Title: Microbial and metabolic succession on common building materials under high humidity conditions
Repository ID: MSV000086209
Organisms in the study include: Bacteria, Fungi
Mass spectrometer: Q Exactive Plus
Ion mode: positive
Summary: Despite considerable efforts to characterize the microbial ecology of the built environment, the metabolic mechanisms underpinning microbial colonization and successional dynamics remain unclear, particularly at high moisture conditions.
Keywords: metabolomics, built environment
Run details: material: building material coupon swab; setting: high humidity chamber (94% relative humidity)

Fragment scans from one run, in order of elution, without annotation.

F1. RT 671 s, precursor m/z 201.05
55.9365	6
57.0714	18
65.0155	6
67.0558	14
74.0618	18
80.0511	10
88.0774	67
102.0934	21
108.0461	100
113.8759	12
116.9654	10
137.9659	12
168.9864	8
193.1544	9

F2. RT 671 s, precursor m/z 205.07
57.0714	14
72.8799	6
87.0458	11
89.9753	6
121.0306	6
149.0252	100
186.9144	6

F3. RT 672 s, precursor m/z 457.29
60.9656	4
67.0558	6
69.0355	7
69.0714	6
72.8821	5
81.0715	15
88.0450	6
91.0561	12
93.0716	7
95.0873	13
105.0722	8
107.0873	8
123.1192	6
138.0566	6
139.0409	100
259.2446	9
346.6727	6
391.9252	7
411.8277	7

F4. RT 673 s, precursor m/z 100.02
53.0400	9
55.0559	100
56.9663	14
58.0667	11
59.0506	17
59.0618	42
62.9281	6
69.0351	10
71.0507	9
72.8798	8
81.0714	33
83.0873	87
89.9794	7
93.0591	15

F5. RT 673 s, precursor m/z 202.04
55.0557	16
57.0714	13
67.0559	8
68.9986	13
69.0714	12
73.9434	8
80.0510	28
81.0715	8
87.0091	7
108.0462	100
111.0824	10
113.8708	8
114.9501	10
115.0407	14
116.9655	8
129.0201	9
133.0517	39
137.9670	10
145.1036	7
157.0518	46
175.0350	44
193.0837	9

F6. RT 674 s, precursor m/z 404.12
55.0557	5
67.0558	7
69.0351	17
79.0558	5
91.0556	5
149.0468	100
150.0466	36
151.0264	59
151.0425	26
152.0266	9
153.0223	8
156.0462	9
168.0593	6
169.0372	9
171.0814	5
172.0412	16
329.0808	28
344.1064	16
360.2427	25
361.2435	26
372.1000	52
373.1048	9

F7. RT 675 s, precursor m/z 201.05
57.0714	22
72.0643	12
72.8803	15
88.0775	56
102.0935	19
108.0463	100

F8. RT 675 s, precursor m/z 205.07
57.0714	13
63.9063	4
70.9949	5
72.0658	5
87.0457	11
113.8778	8
115.0283	6
121.0301	7
149.0256	100

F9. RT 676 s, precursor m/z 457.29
55.0559	5
67.0558	10
72.8790	5
81.0717	20
89.9776	6
91.0561	8
93.0716	10
95.0872	6
107.0874	8
109.1029	5
119.0877	6
123.1187	6
135.1195	7
139.0408	100
167.1578	5
233.0877	7
259.2455	21
312.0300	6
325.7639	6
357.3894	6

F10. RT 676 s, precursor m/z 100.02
55.0558	100
59.0507	19
59.0618	19
69.0350	18
81.0715	18
83.0508	16
83.0873	82
89.9746	16

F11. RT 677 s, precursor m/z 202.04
55.0557	19
57.0714	11
61.0569	8
65.8842	8
67.0560	9
68.9989	9
69.0354	8
69.0712	11
72.8813	16
80.0511	18
81.0716	11
108.0464	100
111.0822	12
115.0408	19
119.9729	11
133.0514	17
157.0518	17
175.0352	48

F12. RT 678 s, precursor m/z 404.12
69.0351	15
79.0560	5
81.0715	6
93.0716	5
109.1032	5
134.0620	4
149.0469	100
150.0465	33
151.0263	54
151.0432	24
152.0258	6
153.0225	6
167.0573	9
169.0375	5
172.0421	7
183.0580	5
329.0804	32
344.1081	13
360.2402	21
361.2427	24
362.2427	6
372.1020	43

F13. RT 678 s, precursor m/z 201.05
55.0557	13
57.0713	47
67.0557	10
69.0715	12
70.0748	7
71.0868	6
72.8798	7
73.0555	8
74.0618	15
80.0512	8
81.0716	13
88.0774	73
89.9766	8
95.0871	7
102.0933	28
108.0462	100
109.0658	10
113.8792	8
114.9498	9
116.1088	8
137.9658	11
175.0351	11

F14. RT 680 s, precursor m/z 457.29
59.0241	4
67.0557	7
69.0718	4
79.0561	5
81.0715	15
84.8895	4
85.0301	5
91.0559	9
93.0717	6
95.0871	17
105.0718	7
109.1032	5
133.1028	4
138.9140	4
139.0408	100
147.1188	6
153.0587	4
167.1123	4
175.1503	6
259.2457	23
337.2784	5
381.1496	5

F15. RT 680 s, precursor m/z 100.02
53.0401	6
55.0193	3
55.0558	88
56.0509	3
56.9662	22
57.0715	3
58.0302	14
58.0665	14
59.0508	27
59.0620	45
69.0350	8
71.0507	14
73.0663	6
79.0561	7
81.0590	3
81.0715	24
82.0749	3
83.0508	22
83.0872	100
89.9753	4
93.0590	21

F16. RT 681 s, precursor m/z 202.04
55.0557	10
57.0713	15
67.0558	8
68.9987	13
69.0713	13
72.8812	8
80.0511	15
81.0716	13
83.0871	8
88.0772	12
95.0874	10
97.1025	7
105.0199	9
108.0461	100
115.0407	10
129.0199	9
131.0621	8
133.0516	24
145.0554	7
157.0513	40
172.8406	7
175.0343	51

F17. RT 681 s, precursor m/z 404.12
69.0351	5
91.0561	4
107.0871	4
133.0149	4
143.0626	4
149.0469	100
150.0471	26
151.0261	40
151.0435	17
152.0260	14
153.0231	4
156.0466	7
167.0585	5
169.0386	5
172.0416	5
183.0576	7
329.0813	23
344.1076	18
360.2421	40
361.2422	39
362.2402	15
372.1003	66

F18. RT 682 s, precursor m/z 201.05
57.0711	21
64.9578	11
66.0636	12
69.0711	11
72.8836	14
81.0317	13
81.0544	16
88.0774	72
102.0929	20
108.0465	100
108.9921	14
175.0343	20

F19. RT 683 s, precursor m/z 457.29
67.0558	10
81.0716	18
91.0560	7
95.0872	9
105.0716	9
107.0875	5
109.1021	4
119.0868	4
135.1190	5
139.0406	100
163.1503	5
165.0558	6
243.8866	4
259.2449	17
264.8826	4
284.9036	4
393.1037	4

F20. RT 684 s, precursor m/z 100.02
53.0401	6
55.0559	84
56.0510	3
56.9663	17
58.0302	14
58.0666	7
59.0508	27
59.0620	44
69.0350	21
71.0509	5
79.0556	4
81.0715	20
83.0507	19
83.0873	100
89.9758	4
93.0591	20

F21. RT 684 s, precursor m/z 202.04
55.0556	16
57.0712	18
67.0557	14
68.9987	14
69.0718	12
72.8817	14
79.0556	11
80.0511	17
81.0712	10
95.0871	13
105.0717	12
108.0463	100
111.0089	12
113.8793	14
115.0406	21
129.0205	15
131.0621	12
133.0511	19
157.0517	24
175.0346	49

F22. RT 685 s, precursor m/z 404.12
55.0558	5
72.8805	6
79.0560	6
105.0718	5
134.0618	10
149.0467	100
150.0473	28
151.0258	57
151.0441	11
152.0263	7
153.0232	7
167.0577	8
169.0392	7
249.0013	5
329.0837	40
344.1063	20
360.2427	41
361.2437	30
372.1011	83

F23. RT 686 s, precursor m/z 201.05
64.9805	33
72.8814	43
88.0776	48
89.9761	45
91.0568	43
102.0932	59
108.0464	100

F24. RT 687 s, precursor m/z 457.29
67.0557	6
78.9493	4
81.0716	8
85.0298	5
89.1013	4
91.0557	6
93.0717	4
95.0876	9
105.0718	7
113.8763	6
121.1031	4
132.1371	5
139.0409	96
153.8101	5
154.0470	5
165.0566	100
231.0581	5
259.2459	18
337.2773	6
376.8134	5

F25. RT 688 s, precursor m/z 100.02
52.0253	7
55.0558	100
56.9662	17
58.0302	10
58.0664	11
59.0506	25
59.0618	52
72.8823	10
81.0714	19
83.0874	98
89.0024	10
93.0587	12

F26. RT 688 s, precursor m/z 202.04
55.0557	10
57.0715	7
67.0560	8
68.9988	12
80.0510	17
81.0716	9
88.0775	7
89.9783	10
95.0874	9
105.0203	11
105.0718	9
108.0461	100
109.0496	13
115.0408	34
129.0208	8
129.0729	8
131.0626	7
133.0513	13
137.9661	11
157.0518	33
175.0347	52
184.2082	7

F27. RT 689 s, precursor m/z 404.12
81.0715	9
134.0623	4
149.0468	100
150.0467	28
151.0259	38
151.0438	15
152.0265	13
153.0231	5
156.0465	4
167.0580	6
169.0376	3
172.0410	5
183.0579	10
201.0446	5
329.0817	21
330.0865	4
344.1068	17
360.2415	34
361.2443	34
362.2401	15
372.1008	66
373.1042	5

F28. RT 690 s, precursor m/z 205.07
57.0713	14
57.9460	5
58.9503	5
64.9966	5
72.8819	6
89.9787	5
107.1197	6
121.0300	12
140.0377	6
149.0250	100

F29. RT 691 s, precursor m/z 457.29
67.0559	4
81.0717	11
89.9792	5
91.0559	7
93.0717	4
95.0872	11
105.0720	7
107.0875	9
109.1033	10
128.1573	4
130.0972	5
139.0409	100
149.1349	8
165.0568	91
181.0526	10
215.0733	5
233.0843	7
259.2460	23
355.7066	7
393.3781	6
455.5034	6

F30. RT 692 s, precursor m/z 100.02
55.0558	93
56.9663	13
59.0507	20
59.0620	37
81.0716	17
83.0509	20
83.0871	100
93.0591	20

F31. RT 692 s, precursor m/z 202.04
67.0557	11
68.9986	7
72.8810	9
74.0622	7
75.0277	9
80.0513	10
83.0872	8
96.9390	7
97.1034	8
104.0264	7
105.0202	11
105.0716	9
108.0461	100
109.0495	8
115.0408	32
119.0873	7
129.0202	14
133.0518	29
149.0762	8
157.0516	40
175.0351	55
193.0173	8

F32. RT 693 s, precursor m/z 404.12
67.0557	5
91.0563	4
134.0621	7
149.0469	100
150.0468	31
151.0260	41
151.0439	15
152.0267	13
153.0232	4
156.0468	12
167.0579	13
169.0377	6
172.0422	7
301.0886	5
328.0725	4
329.0827	29
344.1073	20
360.2403	30
361.2445	28
362.2405	15
372.1009	78
373.1033	6

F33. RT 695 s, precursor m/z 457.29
67.0559	8
69.0352	8
72.8802	4
79.0560	5
81.0715	8
85.0301	6
89.9764	6
91.0559	6
93.0716	4
95.0873	15
105.0719	5
107.0873	5
109.1030	5
135.8912	4
139.0410	100
151.0408	9
165.0571	31
181.0519	8
187.0784	17
259.2456	27
397.2762	6
405.2032	4

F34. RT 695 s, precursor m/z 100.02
55.0558	72
56.9663	8
58.0302	10
58.0666	21
59.0508	36
59.0620	45
69.0353	5
71.0508	7
72.8819	5
81.0715	24
82.0753	4
83.0507	10
83.0873	100
93.0591	10

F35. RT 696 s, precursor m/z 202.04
55.0557	13
69.0719	13
81.0712	25
86.9872	16
89.9750	20
108.0462	100
111.0096	18
114.9506	15
115.0408	24
129.0199	28
133.0511	17
157.0526	26
175.0349	81
184.2082	21
192.9282	15

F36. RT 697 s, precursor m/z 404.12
67.0558	9
81.0716	5
134.0622	7
149.0467	100
150.0462	31
151.0262	50
151.0433	21
152.0265	10
153.0218	5
156.0462	9
169.0385	5
172.0416	9
183.0580	5
301.0898	5
328.0734	6
329.0813	41
344.1062	32
360.2420	28
361.2435	43
362.2403	18
372.1009	96
373.1005	6

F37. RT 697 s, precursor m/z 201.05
51.0077	9
52.9174	8
57.0714	26
67.0556	20
72.8812	17
74.0618	9
81.0718	22
88.0775	53
95.0874	17
102.0930	19
103.9848	13
108.0463	100
113.8782	11
142.1842	11
175.0348	12

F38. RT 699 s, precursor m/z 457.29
55.0557	4
65.0401	4
67.0558	6
69.0714	4
81.0714	12
85.0302	6
91.0559	5
93.0716	6
95.0872	12
105.0717	5
107.0875	4
109.1028	4
121.1032	3
123.1187	3
133.1029	4
139.0408	100
140.0433	3
151.0413	12
181.0534	4
187.0782	11
259.2456	15
397.2738	4

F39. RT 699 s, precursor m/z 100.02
55.0558	88
56.9663	11
58.0664	11
59.0506	32
59.0621	50
69.0350	10
81.0714	14
83.0508	13
83.0872	100
93.0590	12

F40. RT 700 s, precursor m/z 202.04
55.0556	20
67.0556	13
68.9985	19
69.0714	15
75.0277	11
80.0510	17
81.0716	24
95.0872	20
99.0457	11
106.0991	10
108.0462	100
114.9501	11
115.0406	22
127.0407	20
129.0204	14
133.0513	20
133.1040	12
137.9658	16
150.8940	11
157.0513	22
175.0345	66
184.2077	14

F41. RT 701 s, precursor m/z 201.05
55.0558	14
57.0479	8
57.0713	16
67.0560	14
69.0716	15
74.0614	11
81.0717	14
88.0774	41
91.0560	12
99.0468	9
108.0462	100
127.0413	15
175.0343	15

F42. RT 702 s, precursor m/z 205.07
56.9662	4
57.0714	14
113.8765	10
149.0255	100

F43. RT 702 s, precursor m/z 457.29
65.0400	3
67.0558	7
69.0714	4
72.8808	4
81.0716	13
83.0873	4
85.0299	5
91.0561	7
93.0719	5
95.0873	14
105.0716	4
107.0876	4
109.1036	4
113.8767	3
119.0879	4
135.1185	4
139.0408	100
140.0441	3
149.1346	3
259.2455	15
337.2774	4
397.2789	5

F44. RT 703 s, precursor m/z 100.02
53.0400	6
55.0193	6
55.0558	80
56.0509	6
56.9662	17
58.0304	10
58.0666	18
59.0507	38
59.0621	47
60.0459	6
69.0350	16
71.0508	8
73.0662	5
78.0325	3
79.0559	8
80.8797	3
81.0716	32
83.0508	16
83.0873	100
89.9709	4
89.9763	4
93.0591	8

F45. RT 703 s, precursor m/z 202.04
55.0556	8
57.0711	8
67.0555	16
68.9984	27
69.0713	10
79.0556	9
80.0511	14
81.0714	15
87.0095	8
89.9743	7
91.0558	10
95.0872	17
105.0713	14
108.0462	100
109.1028	8
114.9501	13
115.0403	28
129.0200	11
133.0513	26
157.0517	32
175.0344	54
176.0374	7

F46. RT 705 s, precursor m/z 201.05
67.0557	28
69.0715	22
70.0747	17
80.0511	36
80.9722	21
81.0716	29
88.0774	90
95.0872	24
102.0934	21
108.0463	100
113.8773	21
114.9502	27
124.9179	19
175.0346	28

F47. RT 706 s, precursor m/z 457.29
67.0559	8
72.8799	3
81.0716	14
85.0303	8
89.9776	4
91.0559	5
95.0870	11
105.0715	5
107.0876	6
109.1030	4
113.8748	5
121.1031	4
122.1499	3
133.1031	4
139.0409	100
147.0823	4
149.1354	3
207.1030	4
249.7677	3
259.2455	17
384.1962	3
397.2788	5

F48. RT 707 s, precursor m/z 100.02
55.0558	100
56.9663	6
58.0303	12
58.0668	12
59.0507	41
59.0622	50
69.0351	9
71.0507	11
72.8795	8
81.0717	15
83.0511	8
83.0874	90
88.9381	6
93.0591	13

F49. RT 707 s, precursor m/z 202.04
50.9522	10
55.0558	10
67.0559	15
68.9988	14
80.0512	15
81.0717	12
89.9745	13
91.0563	10
93.0719	14
102.0928	13
105.0712	12
108.0459	100
109.1030	12
113.8766	11
115.0406	24
133.0514	16
157.0520	44
160.9918	12
168.0965	11
175.0344	85
183.7836	10
184.2079	22

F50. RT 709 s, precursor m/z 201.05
55.0555	12
57.0349	7
57.0712	40
58.9659	9
67.0558	12
69.0714	31
74.0617	19
80.0511	15
81.0716	19
88.0774	76
91.0554	7
95.0874	14
102.0930	54
108.0463	100
111.1268	9
113.8754	10
114.9502	11
116.1086	9
116.9651	8
137.1296	8
137.9665	13
175.0342	36

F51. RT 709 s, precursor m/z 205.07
57.0715	22
65.0400	3
121.0303	10
149.0254	100

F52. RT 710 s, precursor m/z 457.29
67.0556	4
69.0714	3
81.0714	12
83.0872	3
85.0301	4
91.0558	9
93.0718	4
95.0873	16
97.0303	4
107.0876	5
109.1029	9
119.0875	5
121.1028	6
123.1187	4
135.1186	3
139.0410	100
147.1182	3
151.0415	3
175.1503	4
259.2448	29
337.2730	3
397.2750	4

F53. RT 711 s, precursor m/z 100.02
53.0398	6
55.0558	100
58.0301	5
58.0665	8
59.0507	15
59.0621	47
69.0350	12
72.8801	9
79.0559	7
81.0591	7
81.0716	15
83.0507	11
83.0873	88
89.9744	7

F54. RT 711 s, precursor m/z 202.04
55.0192	7
55.0556	16
67.0556	22
68.9984	20
69.0714	18
75.0276	10
80.0509	10
81.0713	17
88.0772	9
89.9761	12
91.0555	8
95.0870	16
105.0193	11
105.0716	12
108.0462	100
114.9492	11
115.0412	10
129.0205	16
145.1020	14
157.0517	18
175.0342	63
184.2078	11

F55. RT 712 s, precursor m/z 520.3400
60.0823	9
73.0485	6
75.0276	4
86.0982	43
88.0172	3
104.1088	21
113.8793	5
125.0016	32
149.0472	6
157.8212	3
184.0755	100
185.0798	6
287.9940	4
443.3989	4

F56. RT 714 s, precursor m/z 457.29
67.0557	6
69.0714	5
81.0715	14
85.0302	10
91.0559	5
93.0718	4
95.0873	15
105.0715	3
109.1030	4
119.0877	4
121.1033	5
123.1186	4
135.1190	4
139.0408	100
140.0442	4
233.0841	3
259.2441	18
397.2799	9

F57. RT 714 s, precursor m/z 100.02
53.0401	7
55.0558	92
58.0302	7
58.0667	9
59.0507	30
59.0621	55
69.0351	12
71.0048	7
71.0508	8
72.8793	6
73.0668	6
81.0716	16
83.0511	16
83.0874	100
93.0591	9

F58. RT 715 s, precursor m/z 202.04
55.0556	10
67.0557	45
68.9986	15
69.0714	10
75.0276	10
80.0512	12
81.0715	12
87.0092	10
91.0557	13
95.0871	14
105.0200	11
107.0874	15
108.0461	100
109.1030	13
111.0093	12
115.0406	38
129.0201	11
133.0516	34
157.0517	23
175.0344	84
182.8992	10
184.2082	10

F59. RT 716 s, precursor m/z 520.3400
55.0558	3
60.0822	5
71.0745	4
73.0484	6
75.0276	7
86.0982	38
89.9777	3
98.9858	4
104.1089	20
113.8743	3
125.0015	23
184.0755	100
185.0796	7
281.0549	5
418.7763	3
455.5024	4
472.0706	3

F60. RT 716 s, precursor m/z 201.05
55.0288	21
57.0714	40
62.0300	23
63.9760	20
67.0557	42
72.8813	26
79.0572	22
81.0718	33
88.0776	42
90.0644	28
102.0927	32
108.0463	100
146.9980	25
